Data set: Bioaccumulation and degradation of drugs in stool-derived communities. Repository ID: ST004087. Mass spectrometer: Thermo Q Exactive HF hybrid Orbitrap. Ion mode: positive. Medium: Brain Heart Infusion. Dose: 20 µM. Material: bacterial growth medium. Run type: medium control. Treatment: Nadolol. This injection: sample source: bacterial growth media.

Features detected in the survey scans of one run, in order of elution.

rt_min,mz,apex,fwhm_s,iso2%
1.90,271.144,1.1e6,3,-
1.90,378.239,9.9e5,5,-
1.90,489.307,9.6e5,3,-
1.90,310.212,9.5e5,3,-
1.90,231.134,9.3e5,8,-
1.90,398.240,9.0e5,5,-
1.90,305.150,8.3e5,3,-
1.90,126.055,7.6e5,7,-
1.90,457.339,7.3e5,4,-
1.90,130.086,7.2e5,7,-
1.90,219.113,6.4e5,5,-
1.90,604.267,5.7e5,7,-
1.90,372.224,5.6e5,2,-
1.90,144.102,5.1e5,19,-
1.90,331.198,4.6e5,5,-
1.90,326.171,4.3e5,5,-
1.90,126.077,4.3e5,2,-
1.90,265.118,4.1e5,5,-
1.90,624.246,4.0e5,6,-
1.90,521.225,3.8e5,2,-
1.90,503.253,3.8e5,3,-
1.90,215.103,3.8e5,5,-
1.90,369.213,3.7e5,5,-
1.90,202.144,3.7e5,3,-
1.90,237.123,3.6e5,5,-
1.90,155.069,3.6e5,2,-
1.90,335.171,3.6e5,3,-
1.90,167.069,3.5e5,2,-
1.90,325.187,3.5e5,4,-
1.91,505.229,2.7e6,3,-
1.91,120.081,2.3e6,4,-
1.91,237.160,1.6e6,4,-
1.91,275.103,1.2e6,3,-
1.91,155.081,1.2e6,3,-
1.91,542.282,1.2e6,3,-
1.91,324.064,1.1e6,5,-
1.91,182.081,1.1e6,5,-
1.91,568.298,8.7e5,3,-
1.91,416.323,8.6e5,4,-
1.91,347.197,7.6e5,3,-
1.91,127.087,7.5e5,3,-
1.91,399.224,7.1e5,5,-
1.91,520.240,7.0e5,2,-
1.91,211.108,6.5e5,5,-
1.91,586.381,6.2e5,3,-
1.91,590.284,6.0e5,3,-
1.91,382.183,5.5e5,3,-
1.91,324.129,5.4e5,3,-
1.91,224.128,4.3e5,3,-
1.91,136.076,4.0e5,4,-
1.91,180.113,3.7e5,4,-
1.91,97.076,3.6e5,12,-
1.91,343.129,3.5e5,2,-
1.92,324.203,1.6e6,3,-
1.92,270.145,1.0e6,4,-
1.92,455.323,9.9e5,3,-
1.92,501.271,9.4e5,2,-
1.92,329.043,8.9e5,5,-
1.92,140.107,7.0e5,2,-
1.92,113.071,6.1e5,3,-
1.92,372.213,5.5e5,3,-
1.92,196.144,5.3e5,3,-
1.92,100.112,5.0e5,7,-
1.92,274.176,4.9e5,3,-
1.92,304.174,4.4e5,5,-
1.92,370.070,4.3e5,5,-
1.92,256.133,3.6e5,2,-
1.92,232.154,2.5e6,3,8
1.92,507.281,1.9e6,3,-
1.92,153.041,1.8e6,2,-
1.92,169.257,1.6e6,2,-
1.92,287.171,1.1e6,3,-
1.92,479.211,1.0e6,3,-
1.92,68.130,8.8e5,2,-
1.92,66.116,7.8e5,3,-
1.92,270.189,7.1e5,5,-
1.92,275.139,6.4e5,3,-
1.92,110.060,6.0e5,2,-
1.92,431.265,5.2e5,3,-
1.92,241.155,4.9e5,6,-
1.92,212.103,4.7e5,7,-
1.92,312.130,4.6e5,2,-
1.92,581.365,4.6e5,2,-
1.92,337.223,4.2e5,3,-
1.92,248.139,4.2e5,6,-
1.92,84.126,4.0e5,2,-
1.92,234.134,3.6e5,4,-
1.92,103.054,3.5e5,5,-
1.93,365.182,3.6e6,3,-
1.93,473.276,3.1e6,3,-
1.93,206.085,2.0e6,3,-
1.93,128.107,1.9e6,3,-
1.93,134.071,1.9e6,3,-
1.93,427.219,1.7e6,4,-
1.93,264.134,1.5e6,5,-
1.93,479.261,1.0e6,2,-
1.93,203.048,8.6e5,4,-
1.93,133.072,8.3e5,2,-
1.93,266.186,7.1e5,3,-
1.93,62.787,6.4e5,2,-
1.93,366.202,6.4e5,2,-
1.93,511.148,5.9e5,3,-
1.93,230.115,5.2e5,4,-
1.93,141.066,4.9e5,5,-
1.93,406.197,4.8e5,3,-
1.93,114.055,4.7e5,9,-
1.93,62.788,4.6e5,2,-
1.93,188.139,4.6e5,2,-
1.93,239.150,4.5e5,3,-
1.93,84.045,4.4e5,7,-
1.93,512.287,4.1e5,2,-
1.93,91.055,3.9e5,7,-
1.93,346.197,3.8e5,4,-
1.93,554.213,3.8e5,2,-
1.93,701.387,3.5e5,2,-
1.93,449.201,3.4e5,2,-
1.93,192.113,3.3e5,3,-
1.94,222.171,2.9e6,3,-
1.94,138.091,2.7e6,3,-
1.94,203.103,1.8e6,6,-
1.94,544.240,1.7e6,3,-
1.94,205.064,1.5e6,3,-
1.94,475.292,8.7e5,6,-
1.94,221.103,8.4e5,4,-
1.94,604.334,5.0e5,2,-
1.94,339.167,4.3e5,5,-
1.94,573.303,4.3e5,3,-
1.94,322.188,3.4e5,2,-
1.94,295.129,8.4e5,4,-
1.94,115.087,5.0e5,4,-
1.94,641.329,3.3e5,5,-
1.95,125.071,3.8e6,5,-
1.95,538.312,2.9e6,2,-
1.95,303.170,2.4e6,5,-
1.95,60.064,2.0e6,9,-
1.95,262.097,9.1e5,2,-
1.95,107.071,8.1e5,31,-
1.95,649.380,6.9e5,2,-
1.95,574.286,5.4e5,2,-
1.95,414.175,4.4e5,2,-
1.95,146.129,4.4e5,3,-
1.95,245.128,4.4e5,8,-
1.96,625.323,1.2e6,2,-
1.96,392.254,1.1e6,8,-
1.96,311.737,1.0e6,3,-
1.96,308.676,1.0e6,3,-
1.96,151.087,9.9e5,3,-
1.96,194.129,8.1e5,3,-
1.96,242.186,7.6e5,3,-
1.96,335.201,5.3e5,2,-
1.96,193.097,4.7e5,4,-
1.96,423.260,3.9e5,2,-
1.96,230.186,3.7e5,2,-
1.96,228.134,3.6e5,3,-
1.96,236.128,2.5e6,2,-
1.96,336.197,2.3e6,2,-
1.96,77.800,2.1e6,2,-
1.96,172.108,1.7e6,3,-
1.96,201.091,1.6e6,2,-
1.96,77.802,1.4e6,2,-
1.96,655.371,8.6e5,2,-
1.96,175.087,8.4e5,3,-
1.96,145.065,7.3e5,2,-
1.96,619.395,7.1e5,2,-
1.96,239.175,6.6e5,4,-
1.96,332.182,5.7e5,3,-
1.96,147.080,4.5e5,2,-
1.97,90.092,4.7e6,2,-
1.97,653.448,4.5e6,2,-
1.97,685.418,1.4e6,2,-
1.97,410.126,1.1e6,2,-
1.97,311.221,9.6e5,2,-
1.97,117.102,8.5e5,4,-
1.97,60.058,6.7e5,9,-
1.97,318.217,6.4e5,2,-
1.97,171.080,5.1e5,2,-
1.97,184.097,3.9e5,3,-
1.97,84.056,3.7e5,2,-
1.98,805.471,4.0e6,2,13
1.98,435.260,3.8e6,2,-
1.98,126.066,2.6e6,3,-
1.98,131.095,1.9e6,2,-
1.98,313.155,1.6e6,2,-
1.98,439.291,9.0e5,2,-
1.98,283.128,6.8e5,3,-
1.98,138.103,6.1e5,2,-
1.98,75.069,4.8e5,2,-
1.98,257.150,4.0e5,8,-
1.98,225.160,3.8e5,9,-
1.98,109.076,1.5e6,3,-
1.98,560.345,1.1e6,3,-
1.98,147.055,8.5e5,2,-
1.98,298.115,7.5e5,3,-
1.98,177.139,6.0e5,2,-
1.98,213.160,4.5e5,4,-
1.98,158.092,3.7e5,3,-
1.99,285.134,4.2e6,2,-
1.99,169.097,3.6e6,3,-
1.99,441.307,1.7e6,5,-
1.99,299.196,1.4e6,4,-
1.99,402.308,1.1e6,3,-
1.99,303.134,1.0e6,2,-
1.99,221.092,8.7e5,4,-
1.99,473.345,8.6e5,2,-
1.99,554.330,8.4e5,3,-
1.99,280.996,4.3e5,7,-
1.99,137.141,3.9e5,2,-
2.00,264.171,3.0e6,3,-
2.00,62.787,2.7e6,2,-
2.00,200.092,2.0e6,2,-
2.00,62.788,2.0e6,2,-
2.00,594.397,1.4e6,2,-
2.00,552.375,1.1e6,7,-
2.00,110.071,1.0e6,2,-
2.00,215.048,8.9e5,5,-
2.00,351.075,7.9e5,2,-
2.00,128.071,5.6e5,11,-
2.00,223.155,5.2e5,1,-
2.00,160.133,5.2e5,6,-
2.00,273.132,4.8e5,2,-
2.00,291.116,3.9e5,2,-
2.00,148.108,3.6e5,5,-
2.00,252.147,2.6e6,2,-
2.00,370.208,2.1e6,2,-
2.00,186.087,1.5e6,3,-
2.00,169.061,1.5e6,3,-
2.00,231.113,1.4e6,2,-
2.00,625.367,1.1e6,2,-
2.00,100.051,1.1e6,2,-
2.00,176.092,9.5e5,7,-
2.00,252.169,8.5e5,3,-
2.00,871.493,6.2e5,2,-
2.00,124.067,5.2e5,2,-
2.00,358.187,4.9e5,2,-
2.00,839.523,4.8e5,2,-
2.00,219.124,4.4e5,2,-
2.00,124.070,3.7e5,2,-
2.00,189.102,3.4e5,2,-
2.01,247.119,1.8e6,2,-
2.01,518.259,1.6e6,3,-
2.01,333.181,1.5e6,2,-
2.01,196.097,1.4e6,2,-
2.01,210.112,1.4e6,4,-
2.01,273.160,1.1e6,2,-
2.01,546.306,8.5e5,2,-
2.01,221.128,7.8e5,3,-
2.01,99.056,7.6e5,2,-
2.01,241.154,7.2e5,3,-
2.01,116.107,6.8e5,3,-
2.01,429.307,6.7e5,4,-
2.01,198.160,6.6e5,3,-
2.01,215.102,6.4e5,4,-
2.01,550.195,5.7e5,2,-
2.01,541.334,5.6e5,2,-
2.01,534.233,5.2e5,2,-
2.01,283.165,5.0e5,5,-
2.01,470.261,5.0e5,4,-
2.01,390.223,5.0e5,3,-
2.01,271.144,4.7e5,3,-
2.01,81.045,4.7e5,2,-
2.01,199.119,4.2e5,2,-
2.01,246.133,4.1e5,5,-
2.01,175.119,3.8e5,4,-
2.01,199.181,3.8e5,5,-
2.01,301.166,3.5e5,2,-
2.01,540.315,3.5e5,2,-
2.01,134.118,3.3e5,3,-
2.01,495.329,3.3e5,2,-
2.02,740.455,3.7e6,2,-
2.02,200.103,3.3e6,2,-
2.02,362.193,1.5e6,3,-
2.02,627.317,1.4e6,2,-
2.02,671.412,9.6e5,2,-
2.02,588.433,7.7e5,2,-
2.02,120.066,6.8e5,21,-
2.02,572.345,6.3e5,2,-
2.02,217.129,6.0e5,2,-
2.02,607.320,5.7e5,2,-
2.02,148.060,4.6e5,6,-
2.02,282.134,4.1e5,3,-
2.02,837.508,3.4e5,2,-
2.02,421.245,3.4e5,2,-
2.02,419.215,2.8e6,2,-
2.02,239.139,1.6e6,3,-
2.02,310.188,6.2e5,2,-
2.02,113.048,4.0e5,2,-
2.02,142.123,3.6e5,7,-
2.03,223.094,4.3e6,2,-
2.03,489.365,3.9e6,2,-
2.03,61.296,1.9e6,2,-
2.03,163.123,1.5e6,2,-
2.03,61.297,1.3e6,3,-
2.03,246.183,1.3e6,3,-
2.03,374.171,1.2e6,4,-
2.03,328.166,1.1e6,2,-
2.03,287.142,9.4e5,3,-
2.03,561.313,7.9e5,3,-
2.03,366.225,6.5e5,2,-
2.03,345.111,6.5e5,3,-
2.03,267.169,6.3e5,4,-
2.03,207.113,6.3e5,3,-
2.03,692.398,5.6e5,3,-
2.03,165.114,4.5e5,4,-
2.03,453.282,4.4e5,2,-
2.03,241.100,3.9e5,5,-
2.03,87.100,3.7e5,12,-
2.03,301.155,3.5e5,2,-
2.03,289.223,3.5e5,2,-
2.04,303.239,2.6e6,2,-
2.04,216.098,2.3e6,5,-
2.04,452.251,1.7e6,5,-
2.04,531.329,7.7e5,2,-
2.04,101.071,6.4e5,7,-
2.04,137.071,5.6e5,3,-
2.04,240.102,5.4e5,2,-
2.04,199.071,5.3e5,3,-
2.04,152.071,4.3e5,3,-
2.04,322.710,4.2e5,2,-
2.04,259.129,3.9e5,4,-
2.04,251.114,3.6e5,2,-
2.05,228.171,1.6e6,2,-
2.05,540.376,1.0e6,3,-
2.05,332.208,8.6e5,2,-
2.05,327.239,7.7e5,2,-
2.05,348.156,7.1e5,3,-
2.05,644.413,6.9e5,3,-
2.05,166.134,6.8e5,4,-
2.05,228.123,4.7e5,3,-
2.05,244.097,4.4e5,2,-
2.05,417.250,4.2e5,3,-
2.05,400.292,4.0e5,8,-
2.05,221.140,3.5e5,2,-
2.05,378.239,3.0e6,3,-
2.05,60.064,1.8e6,11,-
2.05,445.245,1.2e6,5,-
2.05,401.276,1.0e6,3,-
2.05,233.059,6.5e5,4,-
2.05,523.361,4.8e5,2,-
2.05,436.292,3.4e5,2,-
2.06,496.324,8.2e5,3,-
2.06,126.078,5.8e5,2,-
2.06,225.160,3.5e5,2,-
2.07,124.087,4.2e6,8,-
2.07,131.118,2.0e6,4,-
2.07,249.091,1.3e6,3,-
2.07,392.182,6.3e5,2,-
2.07,228.098,5.8e5,3,-
2.07,301.249,5.1e5,2,-
2.07,98.830,3.3e5,5,-
2.07,194.092,4.5e6,3,-
2.07,140.071,3.3e6,2,-
2.07,211.144,3.1e6,3,-
2.07,268.129,2.4e6,2,11
2.07,498.329,1.9e6,2,-
2.07,174.124,1.7e6,2,-
2.07,232.118,1.5e6,3,-
2.07,151.087,1.3e6,3,-
2.07,213.123,1.1e6,4,-
2.07,158.081,7.3e5,7,-
2.07,435.260,5.4e5,3,-
2.07,684.371,5.3e5,3,-
2.07,157.097,5.0e5,3,-
2.07,240.123,4.9e5,3,-
2.07,324.146,4.8e5,2,-
2.07,126.066,4.7e5,2,-
2.07,243.080,4.6e5,3,-
2.07,678.419,4.4e5,3,-
2.07,385.209,4.1e5,5,-
2.07,316.187,4.0e5,5,-
2.07,180.102,3.8e5,4,-
2.07,429.234,3.8e5,5,-
2.07,296.197,3.6e5,3,-
2.07,411.224,3.6e5,5,-
2.07,635.329,3.4e5,2,-
2.08,171.113,3.2e6,2,-
2.08,113.071,1.8e6,3,-
2.08,155.118,1.4e6,2,-
2.08,239.085,1.3e6,3,-
2.08,282.192,1.2e6,2,-
2.08,415.292,9.6e5,4,-
2.08,106.086,8.8e5,3,-
2.08,238.119,7.8e5,3,-
2.08,359.208,7.3e5,3,-
2.08,154.109,7.0e5,2,-
2.08,532.313,6.9e5,2,-
2.08,172.108,5.1e5,4,-
2.08,273.144,5.0e5,3,-
2.08,408.249,5.0e5,6,-
2.08,126.091,4.4e5,2,-
2.09,314.092,3.9e6,3,-
2.09,377.146,2.4e6,2,-
2.09,210.112,1.5e6,3,-
2.09,172.097,1.3e6,3,-
2.09,270.218,8.4e5,2,-
2.09,414.223,8.2e5,2,-
2.09,285.155,5.8e5,2,-
2.09,708.430,5.3e5,2,-
2.09,288.101,4.6e5,2,-
2.09,150.066,4.1e5,2,-
2.09,521.173,3.6e5,2,-
